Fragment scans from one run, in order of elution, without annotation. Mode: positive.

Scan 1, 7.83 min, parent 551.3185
551.3242 100
549.4242 12
549.3772 16
549.3174 7
549.2653 7
548.3759 10
477.1888 8
457.2654 11
449.2604 6
441.1761 6
439.2016 5
377.1800 15
375.1870 6
355.3131 9
337.1064 7
333.1968 6
298.3420 6
279.2440 5
276.1763 6
271.2236 6
240.1692 5
233.1053 8
211.0975 8
204.1105 8
201.1407 7
162.0954 7
149.0887 7
97.0994 7

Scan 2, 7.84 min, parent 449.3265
449.3261 100
447.3495 4
447.2657 5
433.3218 3
432.3506 3
429.3715 3
413.3446 6
411.3438 3
398.9053 1
344.3420 5
323.1830 2
262.7047 1
262.1165 2
243.1799 5
237.1445 5
236.1689 3
229.1771 6
227.9144 1
220.1308 4
207.2137 3
196.0924 2
191.1826 2
177.1618 3
173.1194 5
169.0958 3
167.0721 4
132.1035 4
81.0695 5

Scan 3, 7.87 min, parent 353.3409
351.3512 31
351.1197 39
349.2828 44
338.3070 36
337.2066 29
335.3302 72
332.2893 46
331.2991 100
330.2011 32
318.3280 47
314.2996 46
313.2957 85
297.1371 35
294.2818 54
293.1502 31
267.2508 30
266.2514 35
262.2191 19
233.2224 66
211.1621 53
191.1575 39
189.0875 55
173.0930 28
143.0929 43
139.1142 48
135.0735 51
111.1108 45
107.0839 47

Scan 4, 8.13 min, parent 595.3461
595.3474 100
593.4799 11
578.4314 19
577.4407 12
519.3325 9
465.3088 11
448.2064 10
437.3332 19
427.2953 13
421.3460 16
393.1498 14
323.1411 11
319.1958 13
295.2122 9
281.1910 10
277.2138 13
267.1234 9
254.2999 12
198.1515 18
195.1220 10
181.1172 11
177.1110 20
163.1504 12
161.0960 10
123.1148 25
111.1201 15
111.0500 12
99.0465 15

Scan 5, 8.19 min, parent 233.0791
233.0823 100
215.1219 14
157.0826 9

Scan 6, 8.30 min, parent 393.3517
393.3555 100
391.3105 16
377.3251 14
333.3045 13
323.2885 14
310.2621 13
297.2556 14
295.2548 28
295.2264 15
287.0259 17
271.2486 20
269.2246 16
261.2670 18
253.1888 19
247.2406 15
242.1915 18
239.1770 14
215.1506 12
209.0869 20
207.1598 17
201.1653 23
193.1626 15
185.1323 17
133.1035 19
131.0882 12
124.1222 15
105.0244 19
97.0985 19

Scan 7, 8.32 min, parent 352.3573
352.3587 100
350.1328 2
333.2996 2
333.2437 3
332.2699 7
312.3147 4
310.3031 6
293.1130 4
291.2507 4
282.2219 5
276.2638 5
270.7917 2
265.2495 6
265.2236 4
237.9314 2
226.1261 6
221.1951 4
212.1939 5
184.1702 5
184.1441 6
183.1159 6
169.0865 5
153.1671 9
122.0786 5
111.0816 5
99.0773 3
95.0921 7
85.1024 9

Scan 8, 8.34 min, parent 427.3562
427.3511 100
425.3843 30
413.3745 10
409.3577 14
409.3099 12
407.3714 12
376.3323 10
341.2776 11
329.2944 9
269.2159 9
255.2140 15
218.1980 9
218.1817 9
217.2028 14
217.1620 9
213.1732 10
208.1730 10
205.1903 18
203.1807 17
203.1494 11
199.1152 10
193.1694 9
191.1795 15
191.0956 11
149.0903 11
147.1189 19
123.0853 11
95.0666 10

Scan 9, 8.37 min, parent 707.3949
707.3961 100
705.4551 28
705.3940 20
651.3470 16
565.4617 30
524.5137 18
477.2113 16
436.2845 19
435.0971 19
414.3817 16
407.3098 18
402.3309 16
395.3526 17
366.1380 23
365.1251 63
350.2550 29
291.2103 52
285.1250 16
233.1809 35
231.1647 31
223.0709 15
175.1379 27
175.1188 29
159.1350 17
135.0986 16
124.0927 16
117.0946 66
99.0671 20

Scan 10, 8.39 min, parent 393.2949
393.2943 100
377.2844 2
337.0746 3
306.2212 3
285.2503 3
281.1764 2
280.1595 3
279.1590 7
212.2345 2
194.1815 2
168.0267 3
167.0353 25
166.9139 2
150.0334 8
150.0199 5
149.0235 85
148.9696 3
113.1371 3
109.1012 2
97.0591 2

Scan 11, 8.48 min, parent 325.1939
325.1966 100
323.3320 10
308.2994 5
269.3151 4
269.0984 14
265.2307 12
169.1036 12
135.0803 11
111.1065 12

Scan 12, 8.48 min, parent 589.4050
589.4075 100
587.3781 10
575.4414 6
573.3949 6
572.4821 8
521.4322 6
411.2878 9
407.3503 7
371.2527 7
365.1499 9
342.1768 6
335.1723 7
333.2475 7
333.1777 15
319.2009 7
313.2220 8
293.2112 11
277.1997 7
261.1155 11
257.2001 7
249.1940 8
241.1770 7
236.1310 9
235.1306 6
221.0900 8
197.1612 11
163.0658 7
93.0706 7

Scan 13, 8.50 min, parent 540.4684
540.4669 100
537.5001 8
537.3253 8
522.4512 22
522.3760 8
502.3907 13
439.3326 8
339.2610 11
335.1683 11
313.2962 8
296.2450 9
290.2119 12
282.2831 20
282.2358 8
265.1447 8
251.1119 10
240.1858 9
235.1352 15
209.1053 10
187.1374 8
174.1126 13
163.0603 7
161.1012 12
156.0969 9
156.0799 14
154.0895 12
138.0879 8
108.0784 14

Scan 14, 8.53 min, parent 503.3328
503.3354 100
501.4663 16
501.3618 20
501.3245 11
501.2765 13
500.4696 21
498.9808 9
496.5762 10
473.6964 11
467.3265 22
464.3624 31
410.2661 16
391.3727 9
337.3160 17
332.9943 14
325.2093 13
321.2506 26
299.2662 17
277.1551 23
263.2404 17
247.1116 19
236.1879 15
232.1829 11
222.1501 20
215.1812 21
193.0897 27
175.1237 22
96.0894 29

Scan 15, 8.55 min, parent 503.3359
503.3371 100
501.4006 10
501.3213 7
488.4002 12
487.3738 10
483.4146 17
465.3786 14
465.3377 16
459.3314 18
418.9543 15
414.3432 14
411.2147 10
317.1628 19
304.1729 11
272.2519 12
247.0949 23
237.2141 26
227.1651 20
224.2119 18
210.1587 14
190.1251 19
177.1738 7
177.0548 22
173.0941 17
164.1368 19
160.9883 6
151.1147 20
137.0959 26

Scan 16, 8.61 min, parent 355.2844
355.2891 100
353.3545 15
353.0735 15
339.3318 12
305.9913 9
304.9290 9
285.2293 6
251.2108 15
223.0638 15
217.7918 15
215.1414 13
138.0290 6
107.0887 15

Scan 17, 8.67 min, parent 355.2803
355.2802 100
353.3511 11
353.1354 6
337.2901 10
314.3175 7
313.3095 7
302.1888 8
295.2950 8
272.0939 4
270.9769 7
242.2418 11
239.1652 10
176.2089 4
167.9176 4
146.8872 4

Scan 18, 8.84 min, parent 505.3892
505.3882 100
503.4655 12
503.4020 16
502.4227 14
489.4254 7
486.3831 10
469.3032 13
467.4691 9
465.3852 13
431.2350 11
403.1132 10
381.0411 11
371.3829 14
369.2536 6
361.4442 5
333.2352 11
283.0827 5
249.1806 13
240.1473 7
225.1496 9
200.0340 13
191.1088 13
181.0945 11
175.1223 14
162.0935 5
135.1675 5

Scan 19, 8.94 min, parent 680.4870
678.5305 8
677.4406 9
664.4570 60
663.4575 77
663.3121 10
608.4091 9
607.3897 38
552.3384 12
551.3251 30
496.2510 14
496.2004 8
495.2687 29
440.2000 10
439.1969 43
422.3078 8
384.1160 8
383.1462 20
366.1411 24
365.1383 100
338.1143 22
337.1022 56
327.0814 13
307.1104 12
251.1966 9
213.1562 8
175.1435 8
143.0918 8
127.1023 10

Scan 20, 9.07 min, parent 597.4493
595.5017 14
595.4704 14
595.4402 20
579.4066 20
577.4630 14
559.4756 17
412.3685 50
412.3267 21
412.2998 15
411.3586 100
340.2797 21
319.2214 25
315.2380 16
310.2835 22
306.2843 17
295.2042 21
279.2238 17
277.1702 15
276.2044 14
261.1974 15
242.2065 21
216.1024 20
187.1249 27
187.0033 16
178.1606 24
152.1131 22
151.1125 22
123.1218 14

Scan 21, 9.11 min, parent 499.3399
497.4212 47
496.5022 30
496.4140 51
482.3695 77
481.3527 92
459.3578 44
401.2570 77
377.3202 56
261.1234 75
261.0978 66
255.2335 47
250.2422 52
161.0737 100
113.0603 71

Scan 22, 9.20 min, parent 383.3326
383.3296 100
381.3171 11
381.1903 7
365.3575 8
355.3031 3
325.2274 9
306.6804 4
247.2353 24
226.2659 4
207.0074 11
175.1121 10
152.0434 4
123.1206 15
102.9645 4
81.0699 11

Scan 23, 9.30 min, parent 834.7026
834.6949 41
832.6014 6
818.5466 5
807.9568 4
773.6593 4
650.5223 4
604.3757 4
581.3220 4
520.3303 4
491.3875 5
360.2265 4
353.2886 4
353.2264 4
337.0981 4
311.2872 6
310.2797 19
310.2437 5
309.2812 100
291.2125 5
287.1987 4
252.1996 4
251.0978 4
233.1390 4
229.9199 5
217.2146 4
175.1344 4
141.1610 6
97.1042 5

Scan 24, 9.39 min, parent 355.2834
355.2794 100
316.0632 5
261.2095 4

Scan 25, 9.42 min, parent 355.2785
355.2821 100
353.0256 5
311.1689 13
266.9257 5
253.1127 7

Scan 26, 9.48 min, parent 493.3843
493.3790 100
490.4065 5
489.8078 9
489.3984 3
477.4809 3
471.7964 4
459.3998 3
449.2656 4
404.3607 6
401.1210 6
382.2604 3
382.2379 3
381.2603 19
381.1989 4
345.1441 4
336.7952 3
322.2575 5
306.1954 5
271.1126 4
270.1172 4
269.1407 3
269.1199 4
237.1636 4
222.1827 6
214.0871 6
177.0685 4
163.1182 5
142.8219 2

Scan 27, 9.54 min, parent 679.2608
677.6117 12
677.5273 23
677.4606 7
677.4083 5
676.6274 20
676.5923 17
426.3466 4
398.2822 5
384.3117 5
379.2565 12
368.1273 8
367.1402 8
366.1320 23
365.1392 100
365.0660 10
365.0369 7
361.2276 5
356.2827 6
338.1097 8
337.1051 31
337.0314 4
284.2668 19
283.2633 65
233.1898 5
223.1427 7
201.1116 5
158.0871 6
135.0686 4

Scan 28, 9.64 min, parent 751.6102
751.6127 100
749.6339 4
749.5871 4
749.5458 6
749.4958 5
748.6376 4
708.0486 3
702.5689 4
601.4832 3
599.9232 3
581.5977 4
544.6157 3
469.3572 3
443.3232 3
412.3524 3
411.2585 3
383.2717 4
311.2631 5
310.2771 4
309.2961 5
309.2118 4
289.2717 4
278.8862 4
274.1696 4
251.2195 3
247.1637 4
195.1368 4
187.0946 4

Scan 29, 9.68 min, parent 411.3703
411.3652 100
394.3728 4
383.3913 5
343.9170 2
338.9481 2
271.2082 5
269.2033 4
253.2003 6
213.1455 4
197.1332 3
163.1442 3
161.1353 6
161.1007 4
155.0871 6
154.8795 2

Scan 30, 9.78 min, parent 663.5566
661.5103 64
661.4741 100
643.5578 55
592.5276 73
522.4789 63
521.4905 58
507.2669 86
444.1353 44
401.2853 46
366.2849 59
365.1401 69
365.0684 64
359.2373 74
355.2957 72
345.1941 67
339.3167 60
333.2145 64
324.2490 72
323.2415 64
319.1003 47
318.2447 51
311.3062 56
285.2797 55
284.2367 64
271.1000 77
261.0687 46
247.2089 60
175.1409 72

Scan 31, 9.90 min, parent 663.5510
663.5485 100
661.5483 16
661.4861 7
655.9316 6
625.4580 6
623.1609 6
603.3843 8
549.3804 7
523.4680 6
521.4656 6
510.3624 6
497.3345 8
496.2453 6
437.3917 8
429.2900 8
416.3248 6
338.1092 6
337.0997 10
328.1876 6
323.1442 6
321.1381 7
281.2281 10
261.0815 8
252.8796 9
231.1694 8
216.9164 13
121.0953 9
99.0511 12

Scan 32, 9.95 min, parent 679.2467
655.8140 3
638.4167 3
636.4869 2
621.4010 3
542.5967 2
536.4835 2
398.7834 3
388.2953 2
386.8578 2
367.1427 4
366.1377 29
366.0681 6
365.2079 2
365.1354 100
364.9961 3
364.9472 2
351.1717 2
338.1039 6
337.1025 45
260.1953 2
239.0935 3
234.8949 2
226.0978 3
223.0804 2
219.0545 3
169.0863 2
133.1055 2
83.0322 2

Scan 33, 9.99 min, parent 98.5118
96.0106 100
87.0415 75

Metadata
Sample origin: Homo sapiens
MS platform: maXis
Preparation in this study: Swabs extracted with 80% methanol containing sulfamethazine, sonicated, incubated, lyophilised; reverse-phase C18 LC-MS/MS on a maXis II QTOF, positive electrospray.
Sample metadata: method: reverse phase C18, positive ESI, maXis II; material: skin swab; extract: 80% methanol; clinical group: deceased; treatment: decomposition of donor body outdoors
Data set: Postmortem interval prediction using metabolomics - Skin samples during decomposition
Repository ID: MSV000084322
